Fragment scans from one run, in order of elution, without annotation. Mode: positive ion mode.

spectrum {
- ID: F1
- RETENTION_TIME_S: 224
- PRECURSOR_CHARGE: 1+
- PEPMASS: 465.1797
#m/z (Th), abundance [%]
433.0774, 100.0
387.1165, 66.3
409.0322, 54.3
447.2716, 4.9
331.0706, 4.4
377.1109, 3.3
}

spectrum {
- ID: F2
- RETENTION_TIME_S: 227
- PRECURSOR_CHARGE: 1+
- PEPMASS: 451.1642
#m/z (Th), abundance [%]
395.0028, 100.0
387.0856, 56.0
433.0642, 49.4
331.1134, 4.5
}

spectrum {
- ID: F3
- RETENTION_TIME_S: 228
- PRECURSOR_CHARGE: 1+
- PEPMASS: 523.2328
#m/z (Th), abundance [%]
460.8178, 100.0
442.8084, 88.3
362.8427, 41.4
380.8541, 13.9
465.1786, 13.6
331.1242, 12.2
152.1975, 10.1
387.1972, 9.7
476.2851, 9.7
137.1163, 8.8
135.8646, 7.9
111.1335, 6.9
}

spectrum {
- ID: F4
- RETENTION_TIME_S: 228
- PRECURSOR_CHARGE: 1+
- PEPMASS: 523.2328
#m/z (Th), abundance [%]
465.0633, 100.0
505.3678, 37.7
425.0114, 13.3
504.6861, 12.8
463.2130, 12.2
403.2495, 11.5
511.4677, 8.1
491.2042, 7.5
479.0850, 5.7
433.2377, 5.6
449.2993, 5.2
506.1133, 4.9
445.3136, 4.4
490.5065, 4.4
}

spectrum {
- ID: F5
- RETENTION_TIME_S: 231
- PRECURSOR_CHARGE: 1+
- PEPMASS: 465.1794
#m/z (Th), abundance [%]
433.1233, 100.0
387.1600, 65.4
409.0810, 42.1
331.1305, 4.3
}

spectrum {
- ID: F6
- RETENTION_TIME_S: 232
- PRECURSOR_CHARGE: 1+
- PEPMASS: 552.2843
#m/z (Th), abundance [%]
471.7610, 100.0
391.7947, 52.9
489.7705, 27.0
465.1779, 8.3
433.1534, 7.1
331.1288, 5.2
102.1271, 4.6
387.1975, 4.2
392.7839, 3.1
}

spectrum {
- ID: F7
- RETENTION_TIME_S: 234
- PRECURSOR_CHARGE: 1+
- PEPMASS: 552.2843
#m/z (Th), abundance [%]
465.1940, 100.0
534.3993, 25.7
543.0469, 9.2
533.4462, 9.1
327.2441, 8.4
535.2797, 8.2
494.3039, 6.8
409.1907, 6.2
239.0974, 5.5
453.7673, 4.6
492.4608, 4.4
283.1843, 4.4
454.7089, 4.3
495.2866, 3.5
}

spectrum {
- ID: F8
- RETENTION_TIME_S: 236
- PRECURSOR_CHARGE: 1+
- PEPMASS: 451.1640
#m/z (Th), abundance [%]
394.9870, 100.0
387.1082, 54.3
433.0740, 46.9
331.0373, 4.1
}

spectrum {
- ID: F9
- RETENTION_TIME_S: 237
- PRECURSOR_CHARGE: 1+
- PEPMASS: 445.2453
#m/z (Th), abundance [%]
445.2455, 100.0
300.1447, 33.1
284.8701, 24.1
409.3116, 21.0
427.3231, 19.1
145.1040, 18.6
364.8356, 16.1
343.1309, 15.8
253.1963, 12.2
385.3065, 9.8
359.0341, 9.6
348.1692, 7.9
271.2041, 7.3
136.1372, 7.1
}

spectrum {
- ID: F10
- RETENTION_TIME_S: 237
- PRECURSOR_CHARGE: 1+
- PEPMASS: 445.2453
#m/z (Th), abundance [%]
427.2937, 100.0
429.1695, 63.2
409.3010, 26.5
445.2390, 12.9
428.3253, 10.2
271.1518, 9.7
385.2377, 9.4
399.1994, 8.7
343.1887, 8.0
219.1114, 6.8
387.2258, 6.7
329.3264, 6.4
391.3726, 6.2
426.1614, 4.9
}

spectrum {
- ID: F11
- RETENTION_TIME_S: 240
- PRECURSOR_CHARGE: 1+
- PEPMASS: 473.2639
#m/z (Th), abundance [%]
409.2338, 100.0
455.3465, 84.8
437.4305, 32.9
417.2245, 25.1
410.3300, 18.8
413.3188, 18.7
371.1992, 9.5
329.2159, 9.0
454.3340, 8.0
456.2419, 8.0
441.2560, 7.1
357.2236, 6.7
353.3358, 6.3
343.1060, 6.3
}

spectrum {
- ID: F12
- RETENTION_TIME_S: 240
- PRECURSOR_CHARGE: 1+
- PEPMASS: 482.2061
#m/z (Th), abundance [%]
339.2500, 100.0
482.2007, 36.4
402.8317, 19.0
164.9302, 15.8
340.2537, 15.4
218.8103, 12.6
239.2584, 12.0
460.0139, 11.9
139.1295, 11.2
221.9833, 10.7
363.2165, 10.2
167.1597, 10.2
245.0269, 9.6
}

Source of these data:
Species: Homo sapiens
Instrument: LTQ Velos ETD
Sample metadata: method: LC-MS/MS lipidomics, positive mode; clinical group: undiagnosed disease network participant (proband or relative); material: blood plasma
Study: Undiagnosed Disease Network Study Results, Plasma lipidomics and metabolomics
